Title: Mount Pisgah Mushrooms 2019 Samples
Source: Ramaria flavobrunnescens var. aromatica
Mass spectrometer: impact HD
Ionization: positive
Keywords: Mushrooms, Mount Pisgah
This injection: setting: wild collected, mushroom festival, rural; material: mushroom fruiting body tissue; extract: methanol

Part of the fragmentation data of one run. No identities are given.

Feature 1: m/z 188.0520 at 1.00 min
118.040;999|143.050;731|115.029;356|146.038;314|91.026;226|142.042;223|144.057;207|117.034;124|170.041;83|119.042;77|155.040;70|116.032;68

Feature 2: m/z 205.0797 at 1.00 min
118.040;999|146.038;894|143.051;393|144.058;344|132.057;305|142.042;204|170.040;187|115.029;164|130.041;158|159.070;124|188.052;123|117.033;112|91.026;83|147.041;78

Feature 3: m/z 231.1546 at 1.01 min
86.067;999|116.046;730|70.035;288|72.050;231|98.036;68|172.011;62|122.034;55|137.033;53|91.027;52|182.978;51|138.984;50

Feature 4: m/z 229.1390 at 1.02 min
116.045;999|86.067;356|70.035;313|117.049;65|164.967;47

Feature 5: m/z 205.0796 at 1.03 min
146.038;999|118.040;899|143.051;407|144.058;357|132.057;287|142.042;207|159.070;182|170.041;162|130.041;138|117.033;122|115.028;97|188.051;97|147.042;49|91.027;46

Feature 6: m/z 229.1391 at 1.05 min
116.046;999|86.067;497|70.035;334|122.037;63|138.067;50|140.045;50|87.075;48|117.046;44|113.938;43|84.928;42|182.981;42|159.007;41

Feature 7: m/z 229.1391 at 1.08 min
116.045;999|86.068;469|70.034;174|117.049;53|138.069;53|69.040;42|136.970;42

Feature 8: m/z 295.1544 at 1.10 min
136.039;999|120.056;283|164.072;190|166.067;141|86.067;138|84.016;67|231.096;58|165.035;57

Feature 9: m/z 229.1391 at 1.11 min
116.046;999|86.068;515|70.035;263|138.068;58|148.993;43

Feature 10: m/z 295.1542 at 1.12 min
136.039;999|120.055;357|86.068;275|166.067;140|84.016;135|164.073;132|121.060;54|165.034;46

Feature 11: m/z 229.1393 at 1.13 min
116.045;999|86.068;434|70.034;390|136.967;68|191.002;63|167.049;55

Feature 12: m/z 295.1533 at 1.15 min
136.039;999|86.068;244|120.055;188|164.073;87|165.032;66|84.014;59|231.100;55|119.012;41

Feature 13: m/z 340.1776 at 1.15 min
194.063;999|137.001;658|195.067;101|204.153;93|340.176;92|155.095;64|187.124;40

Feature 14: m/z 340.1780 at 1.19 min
194.063;999|137.001;695|195.066;109|138.003;102|204.154;85|340.180;66|155.096;49|308.147;40

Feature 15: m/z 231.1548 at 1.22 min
72.050;999|86.067;367|116.046;320|70.034;166|132.078;136|73.054;66

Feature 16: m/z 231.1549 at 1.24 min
72.050;999|116.045;284|86.068;252|70.034;172|132.079;61

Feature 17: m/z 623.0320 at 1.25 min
623.032;999|540.004;749|477.986;276|558.015;245|475.990;159|393.964;131|455.981;120|415.969;111|413.970;103|541.008;78|331.945;75|351.953;49|289.931;47|457.980;45

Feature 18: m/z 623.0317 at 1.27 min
623.031;999|540.004;872|477.987;340|558.017;275|475.990;191|393.964;160|455.982;159|415.968;112|331.944;109|413.971;102|541.007;96|457.981;67|289.931;55|351.951;55

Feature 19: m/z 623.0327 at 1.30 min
623.031;999|540.005;892|477.985;345|558.016;269|393.964;211|475.989;196|455.982;172|413.970;130|415.967;123|331.946;111|541.006;99|351.949;68|457.981;66|289.931;57

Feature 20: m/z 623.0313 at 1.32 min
623.032;999|540.004;815|477.985;303|558.015;259|475.990;172|393.963;160|455.982;151|413.971;111|415.967;108|331.945;99|541.006;84|351.951;67|457.978;63|289.932;54

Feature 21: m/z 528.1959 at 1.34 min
194.063;999|528.195;500|136.999;301|195.067;301|282.172;288|265.142;242|211.092;95|247.012;65|266.146;56|393.177;48|205.054;48|374.162;45|146.141;42

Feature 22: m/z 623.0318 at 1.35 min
623.031;999|540.004;880|477.985;340|558.016;288|475.989;191|393.964;189|455.983;179|413.971;135|415.964;120|331.944;100|541.004;100|351.952;55|289.930;53|353.947;51

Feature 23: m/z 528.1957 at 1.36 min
194.063;999|528.195;468|282.169;324|137.001;247|265.141;135|195.067;128|392.177;87|211.089;79|247.008;77|300.078;75|219.013;66|213.107;54|112.087;52|510.176;52

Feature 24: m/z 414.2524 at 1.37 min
311.185;999|194.064;928|137.001;559|370.263;483|279.156;467|95.032;344|312.190;308|338.233;257|252.148;110|265.141;110|388.177;106|253.142;95|208.081;88|112.085;87

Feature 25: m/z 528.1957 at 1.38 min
194.063;999|282.169;601|528.195;551|265.140;316|137.000;229|283.169;156|195.066;141|304.069;134|205.058;122|286.057;122|219.013;118|392.171;93|112.084;85|321.096;85

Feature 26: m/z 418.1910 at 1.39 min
194.063;999|137.000;512|418.191;261|282.168;155|208.080;116|195.065;108|265.142;61|312.189;54|416.172;47

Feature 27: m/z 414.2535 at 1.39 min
194.062;999|311.184;862|137.000;595|95.032;377|370.263;266|279.157;239|208.079;180|312.185;136|237.146;125|388.186;106|280.160;92|338.237;88|140.044;79|235.133;78

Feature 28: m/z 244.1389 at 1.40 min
84.999;999|83.020;202|101.033;101|185.062;82|146.040;69|144.079;60|187.077;49|213.086;43

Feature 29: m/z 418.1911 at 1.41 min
194.063;999|137.000;424|418.191;355|282.168;171|195.067;108|208.080;104|265.141;70|138.004;40

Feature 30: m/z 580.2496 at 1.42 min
194.063;999|544.227;304|580.248;195|195.067;121|208.080;115|418.190;108|137.000;105|545.230;97|303.121;61|365.162;56|282.168;42|526.218;41

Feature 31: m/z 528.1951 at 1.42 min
282.169;999|528.196;421|208.079;335|286.061;251|304.072;249|265.141;229|137.000;194|205.058;174|194.061;165|283.174;131|258.027;110|510.189;94|287.058;89|247.011;89

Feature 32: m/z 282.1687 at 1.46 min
137.001;999|194.063;336|208.079;182|265.141;123|282.168;119|112.087;112|138.004;87

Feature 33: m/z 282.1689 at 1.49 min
137.000;999|194.064;347|208.079;135|265.140;128|112.086;110|282.170;94|72.050;64|138.003;45|195.067;44

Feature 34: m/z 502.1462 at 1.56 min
456.140;999|320.118;540|457.143;244|502.148;120|338.131;114|346.097;90|210.973;71|321.120;71|364.110;61|310.974;51|174.948;49|366.125;43|474.149;43|458.147;41

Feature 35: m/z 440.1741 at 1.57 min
304.152;999|440.174;797|305.155;183|168.126;86|158.986;83

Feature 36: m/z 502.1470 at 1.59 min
456.139;999|320.117;556|457.142;265|502.143;103|338.129;90|328.985;80|346.096;76|321.123;61|174.951;53|310.977;50|192.962;50|210.975;46|474.146;44

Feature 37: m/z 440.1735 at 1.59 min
304.152;999|440.174;819|305.157;158|168.127;100|158.983;55

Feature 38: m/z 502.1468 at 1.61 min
456.140;999|320.118;551|457.143;251|321.121;104|338.130;103|502.144;100|328.987;92|346.099;77|210.976;68|174.952;52|310.976;44

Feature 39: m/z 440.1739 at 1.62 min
304.152;999|440.175;759|305.154;158|168.128;157|158.986;77

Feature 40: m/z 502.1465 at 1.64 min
456.140;999|320.118;584|457.143;231|338.130;126|502.144;101|321.121;95|174.950;80|310.976;73|328.987;71|346.098;69|210.974;67|458.143;66|192.963;57|474.150;47

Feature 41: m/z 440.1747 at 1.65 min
304.151;999|440.174;765|305.154;177|168.126;132|158.983;118

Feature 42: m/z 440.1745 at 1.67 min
304.152;999|440.173;733|305.155;184|168.127;108|158.984;64

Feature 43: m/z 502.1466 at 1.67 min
456.139;999|320.117;561|457.142;214|321.119;116|338.129;107|502.144;89|210.975;65|346.100;57|174.951;49|192.961;46|458.138;45|328.989;43|310.975;43|382.118;42

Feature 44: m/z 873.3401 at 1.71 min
418.191;999|419.195;241|592.158;229|456.137;87|593.161;74|420.197;50

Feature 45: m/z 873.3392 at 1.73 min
418.191;999|419.193;220|592.160;207|593.161;77|873.329;58|194.062;54|456.143;46

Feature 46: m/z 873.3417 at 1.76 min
418.191;999|419.195;222|592.156;193|593.159;57|194.064;48

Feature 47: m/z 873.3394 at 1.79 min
418.192;999|419.196;297|592.159;287|194.062;80|593.161;75|873.346;69|456.140;56|420.192;43|440.171;41

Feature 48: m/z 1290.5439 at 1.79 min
418.192;999|873.338;347|419.194;223|874.337;181|592.160;128|593.160;58|420.202;57|440.176;50|875.340;49

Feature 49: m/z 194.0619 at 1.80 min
137.000;999|138.002;103|135.021;101

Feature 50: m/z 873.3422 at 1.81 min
418.191;999|419.195;234|592.159;192|593.161;79|194.063;60|456.137;47|420.198;44|873.338;43

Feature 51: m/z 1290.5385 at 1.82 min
418.191;999|873.340;359|419.194;266|874.343;174|592.163;148|440.174;95|875.338;50|420.195;49|593.169;42

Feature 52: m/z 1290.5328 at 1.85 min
418.191;999|873.344;331|419.197;210|592.164;132|874.338;122|440.172;105|875.348;62

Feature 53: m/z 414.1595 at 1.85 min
194.063;999|137.000;518|282.169;161|208.080;112|265.141;83

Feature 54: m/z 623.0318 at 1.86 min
623.031;999|540.004;956|477.986;387|558.015;306|393.964;209|475.989;200|413.971;184|455.984;176|415.967;135|541.005;111|331.944;109|351.950;87|457.979;69|289.932;65

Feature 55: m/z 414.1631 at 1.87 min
194.063;999|137.000;534|282.169;167|208.080;109|265.142;83

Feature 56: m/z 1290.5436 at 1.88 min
418.191;999|873.337;226|419.197;203|592.160;136|440.173;109|874.339;104

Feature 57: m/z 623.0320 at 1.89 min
623.032;999|540.004;861|477.985;355|558.014;273|393.964;203|475.989;172|415.966;121|455.983;120|413.972;108|351.952;95|331.945;94|541.005;84|457.980;57|289.932;54

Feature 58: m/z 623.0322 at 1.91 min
623.032;999|540.004;873|477.986;339|558.017;274|455.983;175|393.964;171|475.990;167|331.944;119|415.966;109|413.971;109|541.008;77|351.953;62|457.983;56|289.932;49

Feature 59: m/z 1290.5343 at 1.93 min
418.191;999|419.194;282|873.337;226|440.172;172|592.160;155|874.340;118|593.163;70|441.177;65|875.343;54

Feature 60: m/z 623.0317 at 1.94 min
623.032;999|540.004;834|477.985;294|558.015;284|393.963;190|475.991;174|455.983;170|331.945;120|415.965;114|413.971;112|351.951;69|541.007;65|289.931;62|353.948;57

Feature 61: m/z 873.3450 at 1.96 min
418.192;999|419.195;352|592.161;130|194.065;51|440.173;46|593.171;44

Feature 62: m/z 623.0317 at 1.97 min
623.031;999|540.003;858|477.985;323|558.016;247|475.990;203|393.963;193|455.982;183|415.968;128|413.971;120|331.944;103|541.005;99|351.950;74|289.932;64|457.977;55

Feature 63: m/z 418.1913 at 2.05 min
194.063;999|137.000;550|418.191;235|282.169;156|195.066;117|208.080;108|265.141;75|138.004;45

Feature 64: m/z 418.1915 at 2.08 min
194.063;999|137.000;530|418.191;227|282.169;149|195.066;116|208.080;103|265.141;75

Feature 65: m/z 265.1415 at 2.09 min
120.055;999|72.050;619|166.065;150|121.063;105|136.997;66|240.988;54

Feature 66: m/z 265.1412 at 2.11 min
120.056;999|72.050;331|166.067;168|103.028;92|121.059;88|148.997;64|144.971;60|222.974;55|73.055;51|180.987;50|110.047;48|136.038;48|131.064;46|98.950;45

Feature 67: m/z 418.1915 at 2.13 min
194.063;999|137.000;575|418.191;237|282.169;170|195.066;118|208.079;109|265.142;69|138.004;49

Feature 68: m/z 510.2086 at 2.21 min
145.038;999|177.014;511|130.027;387|192.068;253|199.055;244|99.029;159|274.088;159|256.078;157|278.131;124|146.041;123|177.997;121|195.025;120|351.165;112|127.026;110

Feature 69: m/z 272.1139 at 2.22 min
137.001;999|112.085;109|194.061;87|203.063;73|84.053;63|262.055;53|218.062;50|203.049;50|138.004;46|157.062;44|216.044;44|190.034;42

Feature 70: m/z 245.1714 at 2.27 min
86.068;999|120.054;119|132.079;106|84.052;85|87.070;73|136.043;62|178.044;57|86.017;50|226.119;49|180.112;49|201.018;48

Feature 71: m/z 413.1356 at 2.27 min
136.038;999|162.020;769|194.063;356|137.000;304|281.087;232|137.041;86|163.022;73|208.082;72|120.041;66

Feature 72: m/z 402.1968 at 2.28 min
194.063;999|137.000;433|402.195;364|178.066;337|121.003;209|192.083;136|266.173;130|195.066;104|249.145;53|265.142;47|138.004;45|208.080;44

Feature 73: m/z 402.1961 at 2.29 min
194.063;999|137.000;465|178.066;455|402.196;321|121.004;282|266.173;136|195.066;134|192.084;111|282.169;65|249.145;55|179.069;49|265.141;48|208.080;43

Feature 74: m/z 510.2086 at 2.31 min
145.038;999|192.069;566|130.026;350|177.014;292|99.028;275|213.107;274|351.169;271|199.053;208|177.999;182|153.045;140|278.134;132|132.044;117|174.057;116|261.130;112

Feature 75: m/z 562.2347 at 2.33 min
229.103;999|225.108;694|86.068;615|358.153;438|159.055;374|187.052;305|243.120;299|205.064;228|201.106;222|197.111;179|230.106;141|194.064;127|183.093;110|302.085;101

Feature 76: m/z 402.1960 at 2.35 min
194.063;999|178.067;725|137.000;583|121.004;443|402.195;342|266.173;132|195.067;117|192.084;112|282.169;82|208.080;81|179.070;75|249.145;59|138.004;48|265.141;48

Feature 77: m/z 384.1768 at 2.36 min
137.000;999|194.063;983|384.176;84|138.004;77|195.066;76|350.160;62|269.100;60|208.080;58|86.068;57|129.078;51|182.061;46|262.056;41|316.166;41

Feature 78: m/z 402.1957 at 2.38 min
194.063;999|178.067;645|136.999;605|121.004;401|402.195;311|266.173;146|192.082;139|195.067;76|208.081;71|249.145;65|179.068;64|282.169;62|138.004;57|193.083;53

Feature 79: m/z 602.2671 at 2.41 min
602.267;999|470.220;781|426.195;227|338.172;218|471.228;205|294.145;161|512.233;100|452.209;94|286.105;88|407.219;85|336.162;72|320.160;71|339.176;61|584.255;57

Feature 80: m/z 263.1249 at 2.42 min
120.056;999|116.044;227|137.000;133|70.035;127|103.027;112|121.060;98|122.046;80|191.053;47

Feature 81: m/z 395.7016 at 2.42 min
120.056;999|213.107;498|110.045;324|215.122;306|281.101;287|86.066;246|233.151;246|187.126;221|137.000;196|194.064;121|70.034;114|116.044;113|121.059;110|136.046;110

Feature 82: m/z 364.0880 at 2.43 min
261.019;999|320.096;130|262.022;121|263.017;44

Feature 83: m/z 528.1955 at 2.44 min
194.064;999|137.000;458|528.193;395|304.070;217|260.081;201|484.201;195|286.060;131|265.142;89|263.123;88|195.066;87|208.078;86|485.210;84|348.181;84|70.034;83

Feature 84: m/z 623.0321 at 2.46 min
623.032;999|540.004;938|477.985;355|558.015;298|475.989;199|393.965;192|455.983;162|413.970;147|331.944;122|415.968;122|541.006;89|351.952;87|457.976;56|289.930;54

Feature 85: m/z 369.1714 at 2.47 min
137.001;999|194.063;974|138.004;77|369.174;72|303.120;64|195.066;50|86.067;48|129.076;47

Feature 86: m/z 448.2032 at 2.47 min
224.075;999|167.013;741|282.169;692|448.202;271|224.021;207|208.080;191|265.142;170|137.000;169|283.172;127|225.080;123|320.162;103|168.016;70|194.062;65|195.987;49

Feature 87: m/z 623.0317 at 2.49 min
623.031;999|540.004;890|477.985;348|558.015;294|393.965;233|475.990;194|455.981;177|413.972;132|415.967;107|331.945;102|351.952;89|541.004;87|457.979;63|289.930;57

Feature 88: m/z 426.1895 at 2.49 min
194.063;999|137.001;915|195.065;131|213.107;119|155.096;97|358.168;96|308.149;94|172.125;81|284.079;80|388.180;80|138.003;62|258.100;60|208.080;59|388.682;55

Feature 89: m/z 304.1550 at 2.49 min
188.052;999|146.038;362|144.058;107|205.080;78|159.070;77|170.038;77|86.066;67|137.000;62|189.055;58|72.051;47|132.057;44

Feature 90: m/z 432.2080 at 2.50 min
137.000;999|194.063;911|151.018;271|208.081;242|173.109;227|432.208;213|86.068;173|195.063;116|215.086;107|212.023;101|138.003;100|70.033;96|185.146;84|198.056;83

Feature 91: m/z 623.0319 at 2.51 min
623.031;999|540.004;894|477.985;330|558.015;262|475.988;188|393.964;187|455.984;174|415.966;112|413.971;111|331.944;99|541.011;91|351.951;80|457.981;50|478.986;43
